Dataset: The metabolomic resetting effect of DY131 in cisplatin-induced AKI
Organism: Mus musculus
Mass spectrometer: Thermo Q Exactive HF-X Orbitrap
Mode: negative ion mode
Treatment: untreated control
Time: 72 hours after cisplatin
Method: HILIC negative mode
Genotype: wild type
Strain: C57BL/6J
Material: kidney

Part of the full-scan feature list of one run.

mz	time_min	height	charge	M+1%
330.996	8.83	6.4e4	-	-
270.938	8.83	5.1e4	-	-
172.097	8.83	1.9e4	-	-
202.026	8.83	1.7e4	-	-
366.926	8.84	4.4e4	-	-
158.910	8.84	2.7e4	-	-
346.055	8.84	1.3e4	-	-
312.855	8.86	2.7e4	-	-
287.953	8.88	7.8e4	-	-
197.894	8.88	1.8e4	-	-
79.956	8.88	1.5e4	-	-
308.855	8.88	1.2e4	-	-
260.125	8.88	9.0e3	-	-
105.018	8.89	4.0e4	-	-
122.974	8.89	1.7e4	-	-
296.869	8.89	1.4e4	-	-
228.920	8.91	1.4e5	-	-
290.946	8.91	2.8e4	-	-
85.003	8.92	4.4e4	-	-
356.861	8.92	1.7e4	-	-
164.034	8.94	1.8e4	-	-
172.097	8.95	1.9e4	-	-
305.000	8.95	1.3e4	-	-
177.039	8.97	3.0e4	-	-
236.105	8.97	1.1e4	-	-
187.097	9.00	4.9e4	-	-
282.975	9.00	1.9e4	-	-
273.883	9.00	1.8e4	-	-
330.000	9.02	1.9e4	-	-
75.007	9.03	1.2e5	-	-
289.949	9.03	3.5e4	-	-
134.893	9.03	2.0e4	-	-
195.050	9.05	3.7e4	-	-
218.006	9.05	2.3e4	-	-
250.144	9.05	2.3e4	-	-
176.034	9.05	2.2e4	-	-
117.927	9.05	2.2e4	-	-
182.996	9.05	2.0e4	-	-
183.102	9.05	9.3e3	-	-
298.156	9.05	9.2e3	-	-
92.024	9.06	2.5e4	-	-
336.887	9.08	2.4e4	-	-
160.910	9.08	2.1e4	-	-
90.026	9.10	8.7e4	-	-
310.174	9.10	1.1e4	-	-
95.951	9.11	5.9e4	-	-
310.855	9.14	2.4e4	-	-
202.025	9.14	2.1e4	-	-
346.056	9.14	1.6e4	-	-
169.086	9.14	1.4e4	-	-
112.039	9.16	8.5e4	-	-
276.895	9.18	2.1e4	-	-
365.931	9.18	1.5e4	-	-
330.901	9.19	4.8e4	-	-
352.849	9.21	1.6e4	-	-
311.856	9.21	1.4e4	-	-
309.856	9.22	2.1e4	-	-
246.950	9.26	4.1e4	-	-
100.003	9.26	3.4e4	-	-
108.044	9.26	2.2e4	-	-
198.982	9.27	5.2e4	-	-
270.925	9.27	3.6e4	-	-
159.065	9.27	3.3e4	-	-
253.923	9.27	3.1e4	-	-
209.045	9.27	1.9e4	-	-
175.946	9.29	3.7e4	-	-
294.880	9.29	2.2e4	-	-
112.998	9.30	8.2e4	-	-
203.022	9.30	2.4e4	-	-
181.013	9.30	1.1e4	-	-
112.050	9.32	8.8e4	-	-
326.187	9.32	2.2e4	-	-
86.024	9.32	1.8e4	-	-
199.133	9.32	1.5e4	-	-
240.870	9.32	1.5e4	-	-
298.931	9.32	1.3e4	-	-
308.855	9.32	1.3e4	-	-
84.950	9.34	4.4e4	-	-
330.996	9.34	4.1e4	-	-
274.989	9.34	3.0e4	-	-
190.017	9.34	2.6e4	-	-
76.969	9.35	1.3e4	-	-
165.018	9.37	7.2e4	-	-
163.024	9.37	2.3e4	-	-
265.075	9.37	1.2e4	-	-
106.040	9.38	1.0e4	-	-
258.949	9.40	2.3e4	-	-
347.039	9.40	1.5e4	-	-
308.187	9.42	1.6e4	-	-
300.968	9.42	1.3e4	-	-
372.970	9.45	1.9e4	-	-
170.081	9.45	1.0e4	-	-
305.000	9.46	1.9e4	-	-
112.998	9.48	7.8e4	-	-
85.028	9.48	4.4e4	-	-
169.086	9.50	1.8e4	-	-
249.153	9.50	1.6e4	-	-
150.055	9.51	2.0e4	-	-
99.007	9.53	4.3e4	-	-
294.993	9.53	3.4e4	-	-
186.112	9.53	2.2e4	-	-
160.910	9.53	1.8e4	-	-
153.029	9.53	1.5e4	-	-
308.855	9.53	1.3e4	-	-
138.979	9.56	2.4e4	-	-
269.212	9.56	1.5e4	-	-
149.008	9.58	1.4e4	-	-
244.960	9.59	1.7e4	-	-
128.900	9.61	2.4e4	-	-
170.081	9.61	1.4e4	-	-
192.910	9.62	4.4e4	-	-
167.982	9.62	1.8e4	-	-
104.034	9.62	1.7e4	-	-
306.171	9.62	1.7e4	-	-
209.045	9.66	2.3e4	-	-
86.024	9.66	1.7e4	-	-
135.944	9.67	1.7e5	-	-
232.979	9.67	4.9e4	-	-
186.040	9.67	1.3e4	-	-
310.174	9.69	1.5e4	-	-
76.969	9.69	1.4e4	-	-
236.952	9.71	4.7e4	-	-
239.077	9.71	2.1e4	-	-
290.946	9.71	1.9e4	-	-
265.075	9.71	1.4e4	-	-
182.996	9.71	1.2e4	-	-
103.039	9.72	1.9e5	-	-
124.039	9.72	1.3e5	-	-
262.953	9.72	1.1e5	-	-
131.034	9.72	1.0e5	-	-
138.969	9.72	2.3e4	-	-
308.187	9.72	1.4e4	-	-
114.018	9.74	5.4e4	-	-
205.034	9.74	1.8e4	-	-
168.980	9.75	1.6e4	-	-
160.060	9.75	1.1e4	-	-
143.070	9.77	5.6e4	-	-
211.108	9.77	1.6e4	-	-
169.061	9.77	1.3e4	-	-
247.989	9.79	3.1e4	-	-
116.927	9.80	2.4e5	-	-
137.023	9.80	4.2e4	-	-
84.950	9.83	5.1e4	-	-
233.154	9.83	1.8e4	-	-
278.000	9.83	1.7e4	-	-
172.097	9.87	2.3e4	-	-
264.950	9.87	1.1e4	-	-
340.930	9.88	6.4e4	-	-
99.007	9.88	4.3e4	-	-
312.171	9.88	3.5e4	-	-
125.899	9.88	3.2e4	-	-
186.964	9.88	1.5e4	-	-
212.092	9.88	1.4e4	-	-
115.039	9.90	1.2e5	-	-
129.055	9.90	8.4e4	-	-
117.927	9.91	3.8e4	-	-
175.946	9.91	2.7e4	-	-
166.983	9.93	1.5e5	-	-
272.883	9.93	7.9e4	-	-
109.039	9.93	5.6e4	-	-
235.181	9.93	1.8e4	-	-
282.957	9.93	1.6e4	-	-
252.924	9.95	2.4e5	-	-
234.913	9.95	1.5e5	-	-
195.905	9.95	1.1e5	-	-
312.890	9.95	6.9e4	-	-
237.091	9.95	3.9e4	-	-
80.916	9.95	3.6e4	-	-
207.011	9.95	3.1e4	-	-
126.902	9.95	2.4e4	-	-
294.880	9.95	2.2e4	-	-
74.024	9.95	2.2e4	-	-
273.882	9.95	1.9e4	-	-
114.935	9.96	1.5e5	-	-
348.912	9.96	2.6e4	-	-
140.034	9.96	2.3e4	-	-
337.898	9.96	1.8e4	-	-
104.034	9.96	1.6e4	-	-
222.967	9.96	1.1e4	-	-
297.152	9.98	1.0e5	-	-
146.045	9.98	5.0e4	-	-
326.187	9.98	3.0e4	-	-
244.960	9.98	1.7e4	-	-
499.149	9.98	1.3e4	-	-
227.004	10.00	5.3e4	-	-
339.199	10.00	3.1e4	-	-
167.118	10.00	2.5e4	-	-
308.187	10.00	1.9e4	-	-
169.061	10.00	1.6e4	-	-
160.039	10.00	1.5e4	-	-
137.939	10.01	1.2e5	-	-
199.133	10.01	1.3e4	-	-
154.061	10.03	2.3e4	-	-
186.076	10.03	1.2e4	-	-
232.924	10.04	1.0e5	-	-
336.898	10.04	6.8e4	-	-
310.902	10.04	3.2e4	-	-
298.156	10.04	2.2e4	-	-
239.016	10.04	2.1e4	-	-
168.980	10.04	2.0e4	-	-
108.044	10.04	1.9e4	-	-
225.168	10.04	1.9e4	-	-
306.171	10.04	1.5e4	-	-
256.960	10.06	5.0e4	-	-
86.024	10.06	1.9e4	-	-
304.928	10.06	1.6e4	-	-
334.938	10.06	1.5e4	-	-
276.931	10.08	2.0e4	-	-
210.931	10.09	1.3e5	-	-
173.956	10.09	7.2e4	-	-
300.967	10.09	3.5e4	-	-
194.081	10.09	1.6e4	-	-
286.911	10.11	4.0e4	-	-
209.933	10.11	3.8e4	-	-
292.891	10.11	3.7e4	-	-
250.981	10.11	3.6e4	-	-
167.982	10.11	2.0e4	-	-
170.081	10.11	1.5e4	-	-
212.092	10.13	1.5e4	-	-
360.935	10.13	1.4e4	-	-
338.896	10.13	1.2e4	-	-
196.994	10.14	1.6e5	-	-
254.881	10.14	1.6e4	-	-
237.950	10.14	1.0e4	-	-
370.868	10.14	7.5e3	-	-
235.953	10.16	1.2e5	-	-
221.030	10.16	3.4e4	-	-
313.931	10.16	2.1e4	-	-
268.130	10.16	8.7e3	-	-
104.034	10.17	1.1e4	-	-
200.911	10.17	9.9e3	-	-
211.930	10.19	1.4e4	-	-
192.066	10.19	1.2e4	-	-
160.039	10.21	1.4e4	-	-
200.022	10.21	1.3e4	-	-
267.090	10.22	1.2e4	-	-
112.954	10.27	5.3e4	-	-
137.034	10.27	2.8e4	-	-
310.174	10.27	1.9e4	-	-
347.038	10.29	8.6e3	-	-
306.171	10.30	9.2e3	-	-
95.951	10.32	7.0e4	-	-
209.045	10.32	1.6e4	-	-
269.212	10.32	1.2e4	-	-
183.102	10.32	9.6e3	-	-
212.092	10.32	9.5e3	-	-
212.928	10.32	9.5e3	-	-
254.960	10.34	1.5e4	-	-
242.103	10.37	9.9e3	-	-
273.882	10.37	8.6e3	-	-
99.019	10.39	4.2e4	-	-
246.981	10.39	9.7e3	-	-
335.902	10.40	2.0e4	-	-
181.008	10.40	1.4e4	-	-
223.028	10.40	9.2e3	-	-
252.978	10.44	1.0e4	-	-
210.149	10.44	8.4e3	-	-
295.085	10.44	7.4e3	-	-
221.066	10.45	3.5e4	-	-
160.060	10.45	9.7e3	-	-
123.055	10.47	2.8e4	-	-
278.175	10.49	7.0e3	-	-
389.290	10.50	8.2e3	-	-
173.081	10.54	2.2e4	-	-
139.050	10.54	1.5e4	-	-
170.081	10.55	8.3e3	-	-
184.061	10.55	7.0e3	-	-
104.034	10.57	1.2e4	-	-
280.236	10.57	1.1e4	-	-
153.037	10.59	9.4e3	-	-
303.233	10.62	8.4e3	-	-
163.017	10.64	1.9e4	-	-
282.252	10.64	1.7e4	-	-
200.022	10.64	8.9e3	-	-
182.988	10.65	1.3e4	-	-
183.102	10.65	9.2e3	-	-
213.185	10.65	6.7e3	-	-
85.028	10.67	6.5e4	-	-
138.969	10.67	1.6e4	-	-
330.919	10.67	7.9e3	-	-
269.212	10.74	1.2e4	-	-
237.091	10.75	6.2e3	-	-
96.008	10.77	4.7e4	-	-
86.023	10.79	2.1e4	-	-
183.004	10.79	1.2e4	-	-
207.158	10.79	7.2e3	-	-
114.055	10.83	2.8e4	-	-
160.060	10.85	9.7e3	-	-
119.975	10.87	6.8e4	-	-
118.040	10.87	3.1e4	-	-
138.969	10.87	2.0e4	-	-
134.893	10.87	1.4e4	-	-
310.174	10.87	1.4e4	-	-
343.898	10.87	9.2e3	-	-
138.018	10.88	1.8e5	-	-
133.049	10.88	1.0e4	-	-
276.932	10.90	1.3e4	-	-
213.185	10.90	8.3e3	-	-
184.937	10.92	3.0e4	-	-
170.081	10.92	1.1e4	-	-
330.918	10.93	8.7e3	-	-
253.217	10.97	1.5e4	-	-
119.946	10.98	7.6e4	-	-
101.979	10.98	3.8e4	-	-
186.932	10.98	1.7e4	-	-
200.911	10.98	1.6e4	-	-
231.943	11.00	1.5e4	-	-
248.972	11.01	6.0e4	-	-
162.939	11.01	4.1e4	-	-
227.201	11.01	2.9e4	-	-
339.927	11.01	2.0e4	-	-
239.999	11.01	1.7e4	-	-
258.920	11.03	2.7e4	-	-
169.061	11.03	1.7e4	-	-
203.988	11.03	1.2e4	-	-
113.023	11.06	7.0e4	-	-
237.091	11.06	2.0e4	-	-
160.061	11.06	1.6e4	-	-
208.983	11.08	3.6e4	-	-
134.972	11.09	6.0e4	-	-
112.998	11.11	8.3e4	-	-
159.008	11.13	4.6e4	-	-
78.918	11.13	2.9e4	-	-
84.008	11.13	2.2e4	-	-
357.938	11.13	2.2e4	-	-
295.129	11.13	2.2e4	-	-
139.050	11.13	2.2e4	-	-
227.004	11.14	3.4e4	-	-
192.066	11.14	1.7e4	-	-
124.006	11.16	2.3e5	-	-
166.983	11.17	1.5e5	-	-
99.005	11.17	1.0e5	-	-
180.041	11.17	2.9e4	-	-
170.081	11.17	2.4e4	-	-
182.081	11.17	2.3e4	-	-
244.960	11.17	2.3e4	-	-
250.144	11.19	3.8e4	-	-
181.008	11.19	2.7e4	-	-
150.055	11.19	2.6e4	-	-
267.073	11.20	9.5e4	-	-
164.034	11.20	3.4e4	-	-
135.030	11.22	7.7e4	-	-
116.034	11.22	7.3e4	-	-
308.186	11.22	3.2e4	-	-
235.181	11.22	2.3e4	-	-
253.217	11.22	2.1e4	-	-
182.988	11.24	2.9e4	-	-
74.023	11.24	1.8e4	-	-
88.039	11.27	1.1e5	-	-
204.970	11.27	2.1e4	-	-
198.990	11.28	5.0e4	-	-
78.966	11.28	2.1e4	-	-
118.040	11.30	3.8e4	-	-
328.184	11.30	2.9e4	-	-
270.935	11.35	2.2e4	-	-
160.910	11.36	3.3e4	-	-
181.034	11.36	1.8e4	-	-
191.055	11.38	2.9e4	-	-
153.029	11.38	2.3e4	-	-
102.018	11.40	5.9e4	-	-
194.081	11.40	2.8e4	-	-
243.062	11.40	2.7e4	-	-
164.034	11.40	2.4e4	-	-
94.725	11.40	2.0e4	-	-
310.174	11.41	3.4e4	-	-
156.997	11.44	1.5e5	-	-
116.070	11.44	8.0e4	-	-
295.084	11.44	3.1e4	-	-
258.957	11.44	2.8e4	-	-
237.091	11.46	2.2e4	-	-
129.055	11.47	9.5e4	-	-
192.066	11.47	2.5e4	-	-
257.960	11.51	3.4e4	-	-
338.964	11.51	2.4e4	-	-
194.081	11.51	2.2e4	-	-
180.041	11.55	3.2e4	-	-
254.139	11.55	2.2e4	-	-
135.030	11.57	9.7e4	-	-
86.024	11.57	4.5e4	-	-
129.055	11.60	8.7e4	-	-
191.055	11.63	3.1e4	-	-
212.092	11.63	1.9e4	-	-
254.960	11.65	5.2e4	-	-
328.185	11.65	2.4e4	-	-
185.081	11.66	3.8e4	-	-
211.107	11.66	2.3e4	-	-
201.019	11.71	3.6e4	-	-
258.958	11.71	2.5e4	-	-
308.186	11.73	3.1e4	-	-
82.040	11.73	2.1e4	-	-
133.049	11.74	2.4e4	-	-
194.081	11.76	2.5e4	-	-
237.090	11.76	1.6e4	-	-
138.939	11.79	5.3e4	-	-
158.911	11.82	2.2e4	-	-
235.181	11.84	2.8e4	-	-
182.081	11.84	2.1e4	-	-
244.960	11.87	1.8e4	-	-
211.081	11.89	1.7e4	-	-
220.146	11.90	1.2e4	-	-
